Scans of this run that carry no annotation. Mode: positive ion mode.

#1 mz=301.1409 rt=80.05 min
153.193 14
171.192 5
182.101 7
185.006 4
190.788 4
198.198 4
204.240 12
217.189 11
230.265 5
242.212 5
253.272 4
255.228 13
265.297 16
283.218 100
284.255 20

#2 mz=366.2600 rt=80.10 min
97.101 27
144.813 24
149.180 27
154.120 100
174.132 23
218.108 30
231.939 24
281.116 30
348.213 42

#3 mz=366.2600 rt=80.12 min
207.769 17
240.261 23
252.265 23
278.311 16
279.208 18
281.300 29
282.257 45
284.244 21
290.301 13
292.336 16
303.348 23
306.303 100
307.296 37
309.315 38
320.389 33
322.371 13
324.398 59
331.361 21

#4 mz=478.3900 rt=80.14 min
297.333 9
336.332 8
349.078 8
379.452 8
393.352 20
394.300 18
405.666 10
418.320 19
419.216 25
420.373 36
421.422 22
433.527 21
441.835 19
443.439 24
459.702 33
460.520 100
461.498 82
469.779 19

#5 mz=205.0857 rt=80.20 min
135.180 9
147.891 12
149.068 73
159.189 30
163.153 100
164.119 42
176.120 4
187.205 44

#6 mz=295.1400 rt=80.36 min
141.171 10
181.236 29
195.226 16
196.202 57
197.227 9
207.227 5
219.250 6
220.243 12
221.275 7
222.895 10
237.183 11
239.267 7
253.221 9
259.323 4
277.293 100
278.317 65

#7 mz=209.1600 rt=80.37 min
149.092 63
151.149 10
152.178 31
153.178 4
163.206 7
166.996 54
167.903 5
191.114 100

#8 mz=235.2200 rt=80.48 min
118.156 100
132.162 4
138.144 23
175.175 8
178.205 25
192.232 3
193.136 13

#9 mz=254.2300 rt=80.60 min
141.143 6
152.151 25
153.190 14
168.188 5
169.126 4
196.230 100
197.218 48
208.267 3
211.219 8
219.263 5
221.198 5
237.230 48
237.927 8

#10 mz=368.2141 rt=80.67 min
132.118 100
283.248 4
308.281 6
310.280 5
333.379 3
350.366 21
351.412 14

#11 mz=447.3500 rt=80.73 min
141.141 49
149.072 4
235.213 6
289.206 100
307.302 26
343.274 4
387.371 9
388.416 4
389.370 8
403.108 3
429.519 23
430.412 9
431.269 38

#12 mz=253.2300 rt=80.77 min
138.134 43
139.176 15
140.165 9
141.160 7
153.141 19
154.176 19
155.169 5
178.210 16
180.231 38
181.232 100
193.237 3
195.180 7
196.240 55
196.886 6
210.135 4
211.100 15
235.281 77
236.248 33

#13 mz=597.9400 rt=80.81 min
410.484 12
423.505 14
462.478 18
487.313 14
512.676 25
513.449 45
520.556 14
537.433 45
538.273 70
539.422 14
540.383 14
551.553 14
554.539 17
555.601 13
562.623 27
579.675 68
580.558 100
581.679 85

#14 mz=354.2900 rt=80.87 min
103.082 100
118.115 24
175.104 72
294.342 4
337.353 37

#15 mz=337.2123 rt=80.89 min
105.957 14
164.870 27
179.153 83
198.219 16
213.142 20
224.905 22
232.183 14
248.777 24
253.299 55
254.218 26
255.287 14
267.212 14
279.261 100

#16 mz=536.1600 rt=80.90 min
149.045 38
167.055 14
221.084 8
223.063 9
281.051 53
299.062 100
320.919 15
322.915 7
344.976 13
358.844 9
359.028 16
415.036 52
417.857 39
434.860 7
451.862 10
476.759 11
476.870 91
503.107 8

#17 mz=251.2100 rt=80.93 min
117.133 13
117.911 4
124.149 34
135.878 4
139.160 34
169.207 5
173.217 4
194.243 61
195.170 4
233.279 100
234.284 52

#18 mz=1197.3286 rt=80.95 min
703.274 24
757.275 21
800.118 33
899.036 26
900.823 33
912.732 23
1009.319 25
1034.990 29
1081.910 21
1110.813 22
1112.092 21
1137.414 37
1138.359 24
1153.264 30
1175.076 50
1179.479 100
1180.449 57
1181.527 36

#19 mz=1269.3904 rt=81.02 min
546.296 14
954.540 9
972.911 9
1077.055 12
1102.305 10
1184.681 9
1191.811 11
1194.072 10
1209.800 14
1212.282 17
1226.519 33
1233.375 14
1235.425 13
1236.767 10
1237.750 18
1251.748 36
1252.699 100
1261.868 11

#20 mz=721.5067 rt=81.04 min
184.203 59
465.505 12
576.362 13
595.570 37
597.810 15
621.528 12
636.294 21
637.444 27
661.726 23
662.852 17
663.747 51
677.597 12
678.562 18
685.746 12
686.739 22
702.938 62
703.847 100
704.934 30

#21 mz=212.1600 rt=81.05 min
72.034 10
85.066 12
98.120 3
126.828 9
156.156 36
195.239 100
196.174 9

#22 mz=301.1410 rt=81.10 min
115.137 5
179.849 5
193.128 8
201.195 5
206.264 4
232.759 3
242.183 8
243.302 11
245.307 6
252.236 4
259.194 4
274.312 8
283.336 100

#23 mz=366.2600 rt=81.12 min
104.003 15
109.102 18
120.943 14
121.923 17
146.048 17
149.013 18
154.120 100
254.282 20
260.884 18
268.297 34
284.294 20
312.031 19
314.888 16
341.693 20
343.717 17
348.219 29
348.289 17
349.350 21

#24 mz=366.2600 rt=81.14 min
195.161 17
250.891 31
278.228 17
281.225 33
282.247 20
292.189 21
297.202 20
306.189 100
307.318 59
308.330 52
309.333 50
311.287 18
322.375 19
324.362 69
328.312 14
330.332 32
347.786 29
350.167 14

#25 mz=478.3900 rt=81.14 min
102.128 7
167.994 4
263.900 3
304.904 14
322.915 31
360.839 26
418.857 7
419.852 100
437.862 4

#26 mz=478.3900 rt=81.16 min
339.409 11
346.366 13
361.209 12
363.274 14
371.177 10
391.433 14
393.287 39
394.137 25
402.660 18
418.510 44
420.403 51
421.467 30
433.362 43
441.860 12
442.793 12
459.986 82
461.486 100
462.472 18

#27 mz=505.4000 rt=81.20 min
282.180 9
283.298 21
343.322 12
390.299 8
417.316 8
420.394 12
421.252 18
443.711 11
445.478 26
447.358 35
448.115 10
459.678 10
461.539 10
463.320 16
464.449 16
470.007 11
487.577 100
488.531 29

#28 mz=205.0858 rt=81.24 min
100.012 3
121.023 12
132.863 3
146.047 7
146.826 11
149.141 100
149.942 7
163.195 70
164.160 8
177.168 3
187.228 52
188.214 46
195.212 5

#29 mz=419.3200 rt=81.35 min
149.023 32
335.834 4
360.839 100
378.847 4

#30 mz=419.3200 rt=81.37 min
127.084 60
149.051 16
167.124 3
221.278 3
275.228 100
293.242 42
334.215 4
359.171 6
361.210 8
362.248 4
363.231 9
373.426 5
401.379 40
402.286 17

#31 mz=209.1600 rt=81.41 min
149.087 69
151.162 11
152.153 31
153.062 6
165.214 4
167.085 53
181.205 6
191.132 100
192.244 6

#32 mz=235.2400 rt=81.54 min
118.150 100
138.164 22
153.201 5
175.177 5
178.221 20
193.103 16
217.259 14
218.250 5

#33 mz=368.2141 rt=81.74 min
132.152 100
308.377 5
310.252 4
350.432 21
351.357 13

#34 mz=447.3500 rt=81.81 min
85.108 10
149.072 6
235.246 13
289.169 100
307.327 24
387.331 10
389.257 7
401.481 3
429.520 31
430.416 9
431.211 39

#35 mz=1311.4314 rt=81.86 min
635.876 10
732.003 18
759.628 12
771.952 9
976.981 10
1077.725 18
1134.599 11
1173.398 12
1226.748 30
1251.773 58
1257.633 10
1266.317 10
1267.368 10
1276.113 11
1282.655 20
1284.758 12
1293.815 33
1294.741 100

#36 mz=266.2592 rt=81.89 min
141.186 5
154.176 27
167.213 76
168.037 9
169.139 7
170.147 3
194.234 70
207.154 6
208.228 16
209.267 100
210.127 10
224.243 6

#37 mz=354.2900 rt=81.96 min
103.120 100
175.204 72
335.138 3
337.357 47

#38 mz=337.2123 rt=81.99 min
85.104 36
109.094 26
126.961 26
175.226 70
177.122 32
179.159 100
191.238 33
195.138 33
197.090 36
207.172 35
221.191 28
229.206 62
238.278 70
255.315 36
269.224 49
293.365 86
329.115 34

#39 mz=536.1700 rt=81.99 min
149.045 39
167.055 17
221.084 10
223.063 10
281.051 55
299.062 100
320.919 10
341.018 7
344.976 13
358.844 6
359.029 16
415.036 55
417.857 30
434.860 6
451.862 8
476.758 9
476.870 67
503.106 9

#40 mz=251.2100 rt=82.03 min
108.045 4
124.904 4
175.110 8
178.213 5
180.231 18
191.207 23
192.233 9
194.248 80
195.234 10
207.249 5
208.993 12
233.259 100

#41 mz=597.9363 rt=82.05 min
371.451 11
434.946 12
452.396 11
470.469 27
482.418 10
512.352 19
513.380 44
523.658 17
537.812 38
538.521 19
539.693 43
540.476 14
553.404 22
562.796 17
568.375 11
579.712 70
580.763 100
581.662 81

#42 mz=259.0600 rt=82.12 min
138.051 6
163.075 11
185.187 100
185.951 10
199.133 54
200.182 64
201.126 15
213.260 10
215.238 19
217.180 24
218.093 11
223.236 9
229.219 78
230.139 18
231.157 17
240.290 22
241.237 56
242.178 54

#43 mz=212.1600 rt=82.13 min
96.105 6
114.856 3
126.111 32
127.144 16
135.036 5
140.158 100
153.198 41
155.196 79
155.893 6
170.219 28
180.158 17
180.824 4

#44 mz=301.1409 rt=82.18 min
95.088 18
152.083 15
153.181 16
171.148 33
175.163 15
179.135 25
189.899 13
215.213 13
222.991 12
245.300 100
260.315 12
281.316 45
285.189 23

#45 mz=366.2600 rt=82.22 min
148.051 6
201.259 5
221.213 6
251.289 5
254.150 10
262.215 5
277.340 8
279.134 5
288.353 8
294.365 8
295.322 6
306.143 40
307.228 11
309.372 14
322.357 16
324.242 11
334.987 5
348.404 100

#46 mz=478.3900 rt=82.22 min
102.128 6
263.904 4
304.903 14
322.915 31
360.838 29
418.855 6
419.852 100
437.862 3

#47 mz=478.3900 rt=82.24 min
334.722 8
351.892 8
361.397 11
375.119 7
377.802 8
390.367 7
393.275 33
394.201 25
418.284 32
419.371 33
420.315 35
421.336 28
434.418 9
443.519 19
459.920 63
461.466 100
462.469 11
469.434 8

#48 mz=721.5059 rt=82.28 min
575.779 13
580.920 14
595.691 31
597.712 20
613.768 17
618.753 13
633.479 12
636.578 36
660.855 21
661.740 35
663.014 36
663.910 21
677.012 19
685.777 17
702.932 51
703.852 100
704.727 62
710.223 15

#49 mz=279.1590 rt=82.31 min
149.125 14
205.107 100
205.839 13

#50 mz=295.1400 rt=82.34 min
140.059 46
141.086 9
155.169 4
156.161 3
177.144 4
195.228 26
207.162 3
225.117 4
231.259 5
236.267 8
239.079 16
250.779 6
253.308 6
277.348 100
278.321 69

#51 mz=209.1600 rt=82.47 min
149.085 71
149.896 3
167.039 47
168.039 4
191.123 100

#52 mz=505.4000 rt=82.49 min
281.266 7
373.382 6
417.275 17
420.235 14
421.223 18
428.416 6
445.437 18
447.334 31
461.361 5
469.059 6
469.767 8
470.452 6
473.460 6
477.666 6
487.522 100
488.453 32
489.261 7
496.983 14

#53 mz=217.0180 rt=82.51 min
129.167 7
133.156 11
133.851 7
141.111 8
147.194 21
158.110 61
158.984 5
160.135 11
175.217 25
176.024 70
181.133 7
185.158 6
188.243 6
189.239 15
199.215 100
200.131 20

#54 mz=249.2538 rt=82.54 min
118.142 33
132.148 100

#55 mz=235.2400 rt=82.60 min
118.157 100
132.114 8
138.159 21
175.226 9
193.064 16
217.210 12
218.239 6

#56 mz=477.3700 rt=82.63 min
225.179 9
359.343 11
363.381 9
392.073 20
393.404 18
400.143 8
403.437 9
413.804 12
417.510 36
418.447 19
419.421 49
420.483 15
431.471 13
434.776 13
442.487 10
460.504 100
461.674 12
469.300 14

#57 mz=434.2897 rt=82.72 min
98.984 100
109.101 6
134.840 4
149.025 5
162.008 8
162.820 5
172.864 5
260.962 10
365.059 4
372.322 4
425.927 4

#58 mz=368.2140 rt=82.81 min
132.158 100
132.959 3
309.159 3
310.341 4
351.405 9

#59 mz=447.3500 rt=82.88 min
109.101 10
149.023 100
152.811 6
196.860 6
235.142 23
343.015 8
361.026 29
377.929 7

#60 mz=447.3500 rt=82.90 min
85.122 20
141.173 79
149.054 9
235.194 6
288.042 6
289.304 100
290.302 6
307.321 28
362.189 4
363.098 5
388.453 7
389.440 11
411.681 5
419.485 5
428.950 6
430.455 12
431.335 47

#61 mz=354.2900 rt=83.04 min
103.104 100
175.137 74
175.783 4
294.290 3
337.367 43

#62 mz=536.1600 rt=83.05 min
149.045 39
167.055 15
221.084 8
223.063 10
281.051 51
299.062 100
320.919 13
341.018 7
344.977 11
358.844 6
359.028 16
415.036 53
417.857 32
434.860 7
451.863 9
476.759 6
476.870 65
503.107 8

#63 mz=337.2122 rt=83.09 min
134.170 10
177.885 11
239.211 10
249.262 22
265.743 24
269.337 11
274.228 10
275.702 14
277.330 98
279.232 100
292.110 13
293.330 21
320.350 43
321.190 11

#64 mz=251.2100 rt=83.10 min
124.161 15
139.179 11
153.193 12
154.186 100
175.205 6
179.225 19
180.225 8
193.207 9
194.234 30
209.182 6
233.263 31

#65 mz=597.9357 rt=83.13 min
371.430 11
396.821 12
433.262 10
459.902 11
492.172 19
511.652 12
513.302 49
535.878 9
537.534 23
538.365 38
539.510 40
540.505 36
541.696 14
553.635 10
554.518 14
579.702 75
580.672 100
581.729 82

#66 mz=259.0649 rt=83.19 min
141.034 8
161.056 13
169.203 6
185.215 100
186.231 11
196.160 6
198.232 58
199.244 69
200.258 43
201.182 19
215.214 11
216.200 24
217.184 40
218.957 6
225.003 6
226.288 7
229.213 61
231.259 18

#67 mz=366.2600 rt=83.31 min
154.068 100
221.259 21
225.288 15
257.242 14
279.276 19
281.311 41
282.258 20
294.345 23
296.367 31
304.307 18
306.276 79
307.340 43
309.160 95
320.378 17
322.361 41
323.261 18
324.376 56
325.283 31

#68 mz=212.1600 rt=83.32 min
58.071 4
94.952 6
98.090 9
112.117 3
124.075 13
128.146 4
140.186 100
152.149 69
153.171 51
156.197 13
168.192 12
178.232 10
180.201 31

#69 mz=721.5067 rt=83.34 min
574.726 16
578.187 16
580.900 26
595.558 46
596.605 16
597.683 28
623.926 22
636.129 19
637.281 30
658.052 17
660.931 17
661.806 28
663.955 20
678.027 23
679.102 17
702.813 54
703.867 100
704.840 70

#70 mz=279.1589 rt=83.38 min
149.111 18
205.110 100
205.845 14

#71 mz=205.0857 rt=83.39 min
95.072 4
113.151 4
123.154 6
132.098 6
145.108 6
149.036 50
161.148 8
163.106 100
164.012 11
178.207 4
187.221 26
188.095 32

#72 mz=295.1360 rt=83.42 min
124.070 27
141.156 36
154.122 54
156.110 37
157.066 12
197.106 75
207.230 61
210.224 18
219.266 17
224.234 16
235.277 100
236.216 67
239.196 85
249.251 34
250.160 28
251.301 19

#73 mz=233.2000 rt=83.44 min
57.030 4
108.003 6
119.130 3
128.141 3
133.066 4
151.094 10
172.060 5
173.083 100
174.164 11
189.061 13
191.232 21
199.211 6
203.112 4
205.160 10
206.125 6
215.262 55

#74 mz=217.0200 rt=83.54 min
104.066 4
112.118 5
113.134 6
114.104 18
132.147 8
143.162 28
155.175 12
158.847 11
176.008 70
190.941 4
199.061 100
200.086 31

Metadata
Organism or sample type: Homo sapiens
MS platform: LTQ Orbitrap Velos
Study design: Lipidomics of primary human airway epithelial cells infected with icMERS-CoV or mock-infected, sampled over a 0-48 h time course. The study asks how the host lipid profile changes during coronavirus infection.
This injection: treatment: icMERS-CoV infection; method: lipidomics LC-MS/MS positive mode, HSS T3 column, LTQ Orbitrap Velos; time: 0 h; material: primary human airway epithelial cells
Data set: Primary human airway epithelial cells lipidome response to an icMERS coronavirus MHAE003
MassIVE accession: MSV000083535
